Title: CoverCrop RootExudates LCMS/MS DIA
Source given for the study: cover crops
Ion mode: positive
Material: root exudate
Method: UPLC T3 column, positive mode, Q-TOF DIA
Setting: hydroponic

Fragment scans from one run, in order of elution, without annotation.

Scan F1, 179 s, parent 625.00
```text
121.0652|100
407.1888|41
451.2138|39
138.0554|37
465.1939|32
273.0946|31
207.1020|29
317.1202|29
84.9596|28
279.0937|26
146.0634|25
158.0962|25
265.1306|24
206.0941|23
```

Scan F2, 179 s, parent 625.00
```text
121.0653|100
138.0559|31
407.1892|30
207.1017|28
451.2153|28
465.1939|25
317.1217|24
279.0932|21
206.0926|21
84.9599|20
146.0637|20
281.1481|18
333.1163|18
201.0471|18
```

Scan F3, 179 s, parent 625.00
```text
121.0651|100
207.1014|34
138.0551|25
206.0945|25
265.1310|24
451.2140|24
407.1885|22
465.1943|22
317.1202|20
146.0637|18
191.0706|18
333.1150|17
84.9604|17
467.1938|17
```

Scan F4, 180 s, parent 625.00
```text
121.0652|100
207.1015|41
206.0939|32
265.1309|30
451.2138|26
317.1210|23
138.0553|23
191.0712|22
407.1883|21
146.0635|20
467.1914|20
465.1940|20
176.0821|20
333.1153|18
```

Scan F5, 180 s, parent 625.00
```text
121.0653|100
207.1018|49
265.1310|37
206.0935|35
451.2146|31
317.1213|30
191.0710|29
467.1907|27
465.1949|26
146.0635|25
407.1888|25
176.0832|25
138.0554|24
333.1151|21
```

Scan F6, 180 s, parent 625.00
```text
121.0652|100
207.1016|56
451.2142|48
317.1207|46
146.0637|42
265.1311|40
206.0938|38
465.1940|38
319.1365|36
467.1915|36
407.1895|32
279.0934|30
84.9601|29
333.1156|29
```

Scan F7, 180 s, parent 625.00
```text
121.0651|100
451.2149|85
317.1208|82
146.0636|68
465.1943|65
319.1362|64
207.1017|61
407.1894|52
333.1158|50
279.0940|49
467.1920|45
84.9598|44
206.0941|44
201.0468|44
```

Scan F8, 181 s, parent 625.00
```text
451.2149|100
319.1365|90
317.1212|89
465.1948|75
146.0633|65
121.0649|61
407.1876|54
84.9602|54
333.1157|51
279.0938|49
138.0554|48
201.0474|44
91.0540|37
134.0973|37
```

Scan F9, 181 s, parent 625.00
```text
319.1362|100
317.1203|99
451.2143|97
465.1937|72
146.0629|61
279.0942|50
84.9602|47
407.1880|43
333.1153|43
138.0555|43
134.0962|42
201.0471|40
393.2459|40
305.1574|39
```

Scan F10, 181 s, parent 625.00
```text
319.1365|100
451.2145|89
317.1205|86
465.1940|65
146.0634|56
134.0972|47
138.0551|45
305.1577|44
84.9601|44
279.0941|40
201.0470|39
407.1870|38
333.1161|36
393.2482|36
```

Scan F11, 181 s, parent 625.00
```text
317.1214|100
319.1365|99
451.2153|82
465.1945|64
146.0636|60
305.1573|48
138.0550|48
279.0938|41
134.0968|39
84.9602|39
201.0482|37
393.2464|35
407.1894|33
108.0450|30
```

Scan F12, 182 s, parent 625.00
```text
317.1209|100
319.1369|96
451.2151|70
146.0636|57
305.1570|49
465.1938|48
138.0551|46
279.0952|31
84.9600|30
201.0476|30
393.2474|29
130.0509|28
407.1887|26
333.1161|25
```

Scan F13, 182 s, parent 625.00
```text
317.1214|100
319.1359|68
146.0641|55
451.2144|53
305.1572|48
465.1944|43
138.0554|40
130.0508|38
84.9601|24
100.1125|22
84.0444|21
279.0940|21
201.0468|21
393.2461|21
```

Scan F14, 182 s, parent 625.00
```text
317.1209|100
319.1360|67
130.0503|58
305.1573|58
451.2142|54
146.0640|48
465.1954|40
138.0556|36
84.0448|34
100.1124|31
279.0944|26
212.1288|25
393.2467|23
201.0475|23
```

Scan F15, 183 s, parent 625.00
```text
130.0508|100
317.1213|99
305.1578|89
319.1363|79
451.2145|63
84.0447|58
212.1285|46
146.0632|46
100.1124|45
465.1940|44
138.0556|32
393.2473|26
84.9604|24
229.1539|23
```

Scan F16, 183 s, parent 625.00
```text
130.0504|100
305.1575|82
319.1366|65
84.0446|59
317.1210|52
451.2145|51
100.1122|47
212.1283|46
465.1944|35
229.1543|24
146.0632|23
279.0940|20
201.0476|20
393.2472|20
```

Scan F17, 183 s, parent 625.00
```text
130.0506|100
305.1577|83
84.0449|57
319.1366|50
100.1124|44
212.1285|43
451.2148|40
465.1938|28
317.1206|25
229.1551|21
393.2471|17
147.0907|15
279.0936|15
201.0477|15
```

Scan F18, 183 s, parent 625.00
```text
130.0503|100
305.1577|95
84.0449|65
319.1367|46
100.1125|46
212.1285|45
451.2144|37
465.1938|25
229.1546|22
147.0920|20
317.1220|16
393.2471|14
84.9600|13
91.0547|13
```

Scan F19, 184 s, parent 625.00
```text
305.1580|100
130.0505|92
84.0448|57
212.1290|42
100.1125|42
319.1373|37
451.2148|34
465.1938|24
229.1551|22
147.0922|22
108.0450|14
91.0545|13
306.1620|12
121.0654|12
```

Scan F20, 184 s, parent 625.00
```text
305.1573|100
130.0502|83
84.0446|51
212.1285|37
100.1122|37
451.2143|31
319.1367|29
465.1941|21
229.1547|18
147.0912|17
108.0446|15
121.0651|15
306.1615|15
91.0546|12
```

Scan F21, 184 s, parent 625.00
```text
305.1574|100
130.0502|74
84.0446|44
212.1285|34
100.1125|33
451.2142|26
319.1366|25
121.0652|18
229.1541|17
465.1945|17
306.1612|14
91.0546|14
108.0447|14
147.0915|12
```

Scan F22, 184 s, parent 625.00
```text
305.1574|100
130.0502|73
84.0448|44
100.1126|33
212.1287|32
451.2149|26
121.0652|22
319.1366|21
229.1545|16
465.1944|16
91.0548|15
306.1607|12
108.0454|11
455.1528|9
```

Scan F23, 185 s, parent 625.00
```text
305.1576|100
130.0502|76
84.0446|46
212.1288|35
100.1124|33
451.2149|25
121.0650|25
319.1367|20
229.1549|18
91.0545|15
306.1616|13
465.1941|13
455.1521|11
83.0862|10
```

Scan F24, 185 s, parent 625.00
```text
305.1575|100
130.0503|85
84.0446|51
212.1285|40
100.1125|37
121.0654|28
451.2146|23
229.1550|20
319.1370|19
91.0544|15
465.1945|13
455.1515|12
306.1615|12
183.1498|11
```

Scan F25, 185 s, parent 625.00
```text
130.0501|100
305.1572|96
84.0447|60
212.1285|43
100.1123|41
121.0652|33
229.1545|23
451.2145|21
319.1365|19
91.0544|18
455.1525|14
465.1946|13
306.1614|12
83.0858|11
```

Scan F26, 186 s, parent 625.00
```text
130.0502|100
305.1575|99
84.0448|62
212.1288|46
100.1126|42
121.0654|37
229.1551|24
319.1369|21
451.2147|20
91.0545|18
306.1619|13
455.1529|13
465.1951|13
183.1496|12
```

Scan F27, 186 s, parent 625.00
```text
305.1575|100
130.0503|83
84.0448|52
121.0652|40
212.1286|39
100.1123|35
319.1367|22
91.0546|21
451.2145|20
229.1549|19
465.1943|13
306.1618|13
200.1289|12
455.1537|10
```

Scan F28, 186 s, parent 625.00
```text
305.1574|100
130.0502|59
121.0653|43
84.0448|37
212.1286|24
100.1125|24
91.0543|22
319.1365|21
451.2143|20
306.1616|14
229.1547|13
333.1150|12
200.1289|11
465.1942|11
```

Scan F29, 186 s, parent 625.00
```text
305.1572|100
121.0650|45
130.0504|37
91.0543|24
84.0446|23
319.1364|22
451.2143|20
333.1151|19
212.1288|15
100.1122|15
306.1608|13
465.1935|11
120.0806|10
200.1282|9
```

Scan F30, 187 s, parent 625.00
```text
305.1576|100
121.0652|46
91.0546|23
333.1154|22
130.0505|20
319.1366|19
451.2153|17
306.1614|13
84.0446|11
465.1947|10
120.0810|9
393.2479|9
275.1105|8
212.1288|8
```

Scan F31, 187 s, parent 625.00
```text
305.1574|100
121.0651|44
91.0544|24
319.1367|23
333.1154|23
451.2146|17
306.1612|14
493.1894|11
130.0510|10
120.0812|10
393.2472|9
465.1942|9
275.1104|8
220.1335|7
```

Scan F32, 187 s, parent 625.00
```text
305.1574|100
121.0653|45
319.1365|29
91.0547|22
493.1895|17
333.1156|16
451.2144|16
306.1609|12
120.0810|9
393.2469|9
261.1312|8
465.1942|8
220.1329|7
138.0654|7
```

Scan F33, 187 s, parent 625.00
```text
305.1574|100
319.1369|44
121.0653|43
91.0546|21
493.1891|20
451.2145|14
306.1613|13
261.1314|12
333.1151|11
120.0814|11
393.2470|10
220.1341|8
465.1942|8
238.1445|7
```

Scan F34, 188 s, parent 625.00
```text
305.1574|100
319.1368|49
121.0650|41
91.0546|20
493.1890|18
451.2149|14
306.1612|13
261.1307|13
120.0810|12
393.2466|10
238.1442|9
220.1339|8
465.1939|6
320.1402|6
```

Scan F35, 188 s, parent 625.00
```text
305.1572|100
121.0651|40
319.1364|37
91.0543|19
306.1609|13
451.2143|12
393.2465|11
120.0810|11
493.1886|10
261.1310|9
220.1334|8
238.1441|8
465.1936|5
138.0652|5
```

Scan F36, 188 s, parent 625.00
```text
305.1577|100
121.0654|36
319.1369|19
91.0546|17
306.1616|13
393.2476|11
120.0811|8
451.2149|8
238.1441|6
220.1338|6
261.1315|5
493.1891|4
283.1287|4
93.0699|4
```

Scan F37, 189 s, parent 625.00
```text
305.1577|100
121.0651|39
91.0545|18
306.1612|14
393.2469|11
319.1369|8
451.2144|7
120.0811|5
138.0663|4
283.1291|4
93.0701|4
305.3344|4
220.1333|4
238.1441|3
```

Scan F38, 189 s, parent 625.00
```text
305.1578|100
121.0652|45
91.0546|21
306.1614|15
393.2474|11
451.2145|6
283.1291|5
138.0665|4
93.0698|4
305.3345|4
319.1374|4
122.0679|4
120.0812|4
321.1280|3
```

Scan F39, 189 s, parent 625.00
```text
305.1576|100
121.0651|58
91.0544|26
306.1615|13
393.2473|12
451.2149|7
138.0665|6
283.1288|6
93.0701|6
122.0679|5
305.3345|4
150.0780|3
195.0880|3
465.1944|3
```

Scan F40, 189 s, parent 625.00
```text
305.1573|100
121.0651|75
91.0546|33
393.2476|17
306.1615|13
451.2152|11
138.0665|9
150.0778|8
283.1291|7
93.0701|7
122.0678|7
465.1938|5
195.0875|4
495.2402|4
```

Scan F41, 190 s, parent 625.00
```text
121.0652|100
305.1574|94
91.0546|44
393.2474|34
150.0781|21
451.2147|19
306.1614|12
138.0662|12
93.0698|10
283.1284|9
122.0679|8
465.1938|8
495.2407|7
107.0500|7
```

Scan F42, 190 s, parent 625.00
```text
121.0652|100
393.2476|76
305.1575|72
91.0547|47
150.0782|32
451.2147|32
394.2507|16
105.0701|15
465.1944|15
138.0657|13
107.0498|13
495.2406|13
283.1298|11
306.1619|11
```

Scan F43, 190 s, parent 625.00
```text
393.2473|100
121.0651|60
451.2150|35
305.1573|31
91.0544|30
105.0702|24
150.0776|23
107.0494|21
394.2506|19
495.2403|16
145.0617|16
465.1940|15
279.0940|12
509.2201|12
```

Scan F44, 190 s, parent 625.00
```text
393.2473|100
451.2148|38
121.0654|35
105.0698|33
107.0493|26
91.0546|21
145.0613|19
495.2396|18
394.2500|18
465.1952|16
333.1059|14
150.0779|13
509.2211|13
305.1570|13
```

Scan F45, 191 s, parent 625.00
```text
393.2473|100
105.0702|57
451.2148|47
107.0497|39
495.2408|27
145.0614|27
121.0652|25
91.0548|22
465.1942|21
509.2202|21
279.0938|21
333.1061|20
394.2495|18
201.0467|17
```

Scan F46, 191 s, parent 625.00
```text
105.0700|100
393.2469|82
451.2148|60
107.0498|43
495.2405|39
465.1955|33
145.0618|32
509.2204|30
91.0548|28
84.9599|27
121.0652|26
279.0946|26
234.1130|24
259.0842|22
```

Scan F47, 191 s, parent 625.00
```text
105.0702|100
451.2156|51
393.2466|37
495.2404|34
107.0499|28
465.1947|28
509.2202|27
91.0544|23
279.0944|23
84.9601|21
234.1125|21
201.0477|20
121.0661|20
188.0811|18
```

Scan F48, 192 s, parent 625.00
```text
105.0702|100
451.2155|47
495.2400|36
509.2196|29
465.1941|26
234.1132|23
393.2463|22
279.0945|21
91.0542|21
259.0834|21
84.9599|20
121.0660|19
201.0473|19
425.1420|18
```

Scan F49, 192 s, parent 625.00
```text
105.0702|100
451.2149|46
495.2407|36
425.1434|33
509.2210|27
279.0946|26
465.1954|26
234.1136|24
201.0477|23
84.9597|21
91.0541|21
259.0826|20
121.0656|19
120.0809|18
```

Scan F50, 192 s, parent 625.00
```text
105.0702|100
451.2156|43
425.1420|37
495.2409|35
509.2205|30
465.1945|23
234.1136|22
84.9600|22
91.0545|22
259.0841|21
201.0470|20
279.0933|20
121.0652|19
214.0613|17
```

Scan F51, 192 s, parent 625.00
```text
105.0703|100
451.2142|40
495.2407|39
425.1428|38
509.2213|29
91.0543|23
234.1131|22
121.0651|21
84.9600|21
259.0827|21
201.0470|20
279.0937|19
465.1942|18
473.1064|17
```

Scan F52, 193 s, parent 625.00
```text
105.0701|100
451.2148|37
495.2396|35
509.2200|26
234.1128|22
425.1416|21
91.0545|20
473.1061|20
259.0833|20
504.1117|18
465.1944|17
84.9602|16
279.0933|16
121.0653|16
```

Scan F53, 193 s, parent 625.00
```text
105.0703|100
495.2405|28
451.2151|27
504.1116|23
234.1130|20
509.2201|20
473.1053|18
259.0831|17
214.0617|17
215.0675|16
91.0547|15
84.9602|15
279.0948|14
188.0823|14
```

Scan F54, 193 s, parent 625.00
```text
105.0703|100
234.1131|21
495.2411|21
504.1117|20
451.2140|19
259.0833|18
214.0617|18
509.2207|16
473.1059|15
215.0687|14
188.0821|12
91.0546|12
84.0449|12
122.0971|11
```

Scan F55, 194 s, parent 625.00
```text
105.0704|100
259.0836|24
234.1133|22
214.0616|21
495.2407|19
188.0821|16
451.2149|15
504.1114|14
509.2212|14
122.0968|14
473.1062|12
84.0450|11
91.0548|11
215.0678|10
```

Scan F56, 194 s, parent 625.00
```text
105.0702|100
259.0836|26
214.0618|23
234.1133|22
495.2403|19
188.0817|18
509.2205|15
451.2148|14
122.0967|13
91.0544|11
84.0447|10
106.0717|10
392.2160|9
84.9600|9
```

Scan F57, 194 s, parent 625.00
```text
105.0704|100
259.0837|26
495.2396|26
234.1132|22
509.2205|22
214.0616|21
188.0823|19
451.2158|17
190.1225|14
392.2162|13
91.0547|13
122.0968|13
389.1778|12
84.9601|12
```

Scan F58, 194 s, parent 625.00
```text
105.0701|100
495.2400|43
509.2202|34
190.1229|31
259.0832|26
234.1130|23
91.0544|21
451.2152|21
214.0609|20
389.1774|19
188.0816|19
392.2158|18
84.9597|17
201.0469|17
```

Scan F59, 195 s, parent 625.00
```text
105.0704|100
495.2397|80
190.1229|62
509.2210|58
389.1791|40
451.2152|38
91.0545|35
84.9603|31
279.0945|31
201.0477|28
393.2460|27
259.0842|26
266.1829|26
228.0412|26
```

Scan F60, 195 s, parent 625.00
```text
495.2400|100
190.1228|84
509.2198|78
105.0704|65
389.1779|58
91.0548|44
202.0608|43
451.2150|43
279.0944|42
228.0412|42
495.1126|40
84.9604|37
393.2469|36
201.0470|36
```

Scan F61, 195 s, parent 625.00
```text
495.2410|100
190.1235|74
509.2195|74
389.1783|55
202.0604|43
228.0400|42
91.0544|41
393.2461|39
273.0639|39
451.2141|36
105.0699|36
201.0477|34
392.2150|34
495.1115|32
```

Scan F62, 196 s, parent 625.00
```text
495.2397|100
509.2206|78
190.1227|53
389.1790|51
393.2454|43
91.0545|40
202.0611|39
228.0403|36
84.9598|36
201.0465|36
279.0941|35
126.0552|34
451.2154|34
392.2151|30
```

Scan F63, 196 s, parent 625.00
```text
495.2407|100
509.2197|72
351.1064|51
389.1784|49
393.2451|48
91.0544|45
126.0551|44
190.1233|42
204.9810|40
357.0186|39
279.0942|38
413.1776|38
149.0240|34
201.0473|33
```

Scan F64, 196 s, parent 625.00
```text
495.2409|100
509.2199|80
351.1054|71
389.1778|54
393.2455|50
357.0191|49
204.9809|47
385.9726|44
91.0546|43
126.0553|42
413.1774|35
149.0240|34
279.0945|33
108.0458|32
```

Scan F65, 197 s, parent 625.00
```text
495.2405|100
351.1057|94
509.2198|82
393.2469|74
204.9811|61
385.9722|53
357.0186|51
389.1787|49
91.0546|46
149.0240|41
189.0527|38
126.0551|38
279.0952|37
377.1423|31
```

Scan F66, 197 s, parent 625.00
```text
393.2467|100
495.2403|80
351.1050|65
509.2199|64
204.9814|51
357.0193|49
385.9720|42
91.0547|34
389.1787|33
149.0240|31
377.1437|28
126.0553|28
189.0526|27
425.1428|26
```

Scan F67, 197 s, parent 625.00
```text
393.2468|100
495.2408|65
509.2199|48
204.9812|45
357.0197|39
385.9717|36
351.1047|36
389.1769|29
91.0546|27
149.0235|26
377.1429|25
561.1788|21
425.1409|20
279.0936|20
```

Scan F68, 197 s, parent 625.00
```text
393.2472|100
495.2410|75
509.2204|53
204.9812|48
357.0188|44
385.9716|39
389.1776|36
525.1597|31
149.0233|30
91.0541|28
561.1807|26
377.1426|26
363.1624|25
279.0960|24
```

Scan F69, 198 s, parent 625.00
```text
495.2409|100
393.2466|84
509.2199|72
204.9812|56
389.1774|54
357.0189|52
525.1595|51
385.9719|48
149.0235|39
363.1626|37
91.0543|36
377.1428|35
561.1798|34
126.0552|31
```

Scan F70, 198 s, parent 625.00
```text
495.2405|100
509.2197|71
204.9810|57
357.0182|53
389.1776|52
385.9716|47
525.1594|47
363.1615|47
561.1796|46
393.2451|43
91.0542|40
149.0233|39
377.1426|35
222.1489|30
```

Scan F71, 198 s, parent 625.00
```text
495.2408|100
561.1791|75
509.2188|71
363.1628|58
204.9809|51
357.0186|51
91.0544|47
385.9720|42
149.0237|40
389.1778|40
377.1432|36
126.0554|34
222.1493|32
525.1595|30
```

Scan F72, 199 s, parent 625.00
```text
561.1785|100
495.2400|68
509.2190|46
363.1618|46
357.0188|36
91.0541|36
204.9808|36
385.9715|33
126.0550|28
222.1490|27
149.0234|26
349.1818|26
377.1431|25
425.1414|25
```

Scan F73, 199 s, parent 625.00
```text
561.1786|100
495.2394|43
363.1626|32
425.1412|31
204.9809|29
509.2195|28
357.0185|27
126.0552|25
349.1830|24
91.0543|24
385.9716|24
108.0444|23
562.1813|22
149.0233|20
```

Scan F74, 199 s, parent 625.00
```text
561.1791|100
425.1419|56
349.1833|45
495.2404|42
363.1623|37
204.9811|34
126.0554|34
357.0189|33
385.9722|31
509.2180|28
108.0449|27
457.1133|25
617.1468|23
562.1824|23
```

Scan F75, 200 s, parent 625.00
```text
349.1830|100
425.1415|98
561.1780|90
363.1621|65
495.2404|60
204.9806|53
357.0185|52
617.1472|49
126.0551|46
385.9716|46
457.1133|46
108.0447|41
509.2178|40
222.1488|38
```

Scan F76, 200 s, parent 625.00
```text
349.1830|100
425.1418|48
363.1627|47
495.2404|42
204.9809|38
222.1493|37
357.0185|35
385.9717|31
561.1785|31
126.0551|30
509.2191|27
617.1476|27
108.0451|26
457.1136|25
```

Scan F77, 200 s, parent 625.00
```text
349.1833|100
363.1628|33
495.2405|32
222.1492|31
121.0888|25
204.9814|23
357.0186|22
385.9722|21
126.0552|20
509.2202|18
108.0449|18
255.0846|18
108.0809|17
149.0230|16
```

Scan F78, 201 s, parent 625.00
```text
349.1833|100
363.1624|23
495.2406|23
222.1492|23
121.0889|22
350.1867|16
255.0845|15
509.2204|13
204.9809|13
126.0552|11
357.0183|11
149.0235|10
385.9716|10
108.0808|10
```

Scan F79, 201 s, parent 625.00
```text
349.1831|100
121.0887|23
222.1495|18
495.2408|18
363.1625|17
350.1869|15
255.0845|11
509.2203|10
149.0235|6
377.1418|5
172.1117|5
204.9809|5
108.0811|5
126.0553|5
```

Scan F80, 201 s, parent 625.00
```text
349.1831|100
121.0887|25
495.2404|16
222.1491|15
350.1864|15
363.1628|14
255.0842|11
509.2206|9
174.1483|5
377.1430|5
111.0444|5
149.0234|4
365.1572|4
84.9598|4
```

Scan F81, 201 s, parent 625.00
```text
349.1833|100
121.0887|24
350.1870|15
222.1494|14
495.2409|14
363.1622|12
255.0842|9
509.2199|7
174.1488|6
149.0238|4
377.1424|4
111.0446|4
120.0809|4
365.1576|4
```

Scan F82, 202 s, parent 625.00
```text
349.1831|100
121.0887|23
350.1868|15
495.2407|13
363.1624|12
222.1492|12
255.0839|9
174.1486|6
509.2209|6
377.1422|5
365.1567|4
149.0235|4
111.0445|4
539.2662|3
```

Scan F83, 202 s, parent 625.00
```text
349.1834|100
121.0888|22
350.1866|15
363.1626|13
495.2407|13
222.1494|10
255.0844|9
174.1486|6
509.2208|5
377.1432|4
149.0233|4
111.0447|4
539.2652|4
365.1585|4
```

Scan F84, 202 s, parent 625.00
```text
349.1834|100
121.0888|21
350.1867|15
363.1626|12
495.2407|11
222.1496|10
255.0843|9
174.1490|5
509.2198|4
377.1423|4
111.0448|4
539.2646|4
365.1568|4
120.0813|3
```

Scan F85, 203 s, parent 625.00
```text
349.1830|100
121.0887|19
350.1867|15
363.1623|11
495.2405|10
222.1490|9
255.0836|8
377.1427|5
509.2192|4
365.1570|4
539.2657|4
111.0446|4
349.3724|3
133.0863|3
```

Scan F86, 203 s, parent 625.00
```text
349.1832|100
121.0889|22
350.1870|15
363.1623|12
222.1490|11
495.2409|10
255.0842|7
377.1420|6
539.2664|4
365.1566|4
120.0814|4
509.2207|4
111.0445|3
349.3725|3
```

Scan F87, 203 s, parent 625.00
```text
349.1833|100
121.0885|30
222.1493|15
350.1867|15
363.1624|14
495.2409|9
377.1425|9
255.0847|7
120.0812|4
539.2651|4
365.1571|4
305.1566|4
122.0933|4
509.2196|4
```

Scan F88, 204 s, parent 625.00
```text
349.1833|100
121.0888|41
222.1493|20
363.1625|19
350.1866|15
377.1422|11
495.2404|8
255.0843|7
122.0935|5
305.1566|5
120.0811|5
539.2662|4
319.1361|4
509.2207|3
```

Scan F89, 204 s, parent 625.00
```text
349.1836|100
121.0887|36
363.1626|23
222.1493|18
350.1872|15
377.1425|8
255.0845|7
305.1573|6
495.2402|5
122.0936|5
120.0810|4
365.1582|4
349.3728|4
364.1669|3
```

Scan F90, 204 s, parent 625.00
```text
349.1835|100
121.0888|21
363.1626|20
350.1868|17
222.1490|11
255.0840|5
305.1570|5
365.1580|4
377.1424|4
349.3725|4
495.2405|3
133.0866|3
364.1657|3
111.0447|3
```

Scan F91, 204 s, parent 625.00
```text
349.1838|100
363.1629|15
350.1859|12
121.0887|12
222.1494|6
255.0844|5
365.1578|5
305.1574|4
133.0865|4
495.2414|3
89.0598|3
111.0451|3
377.1427|2
364.1676|2
```
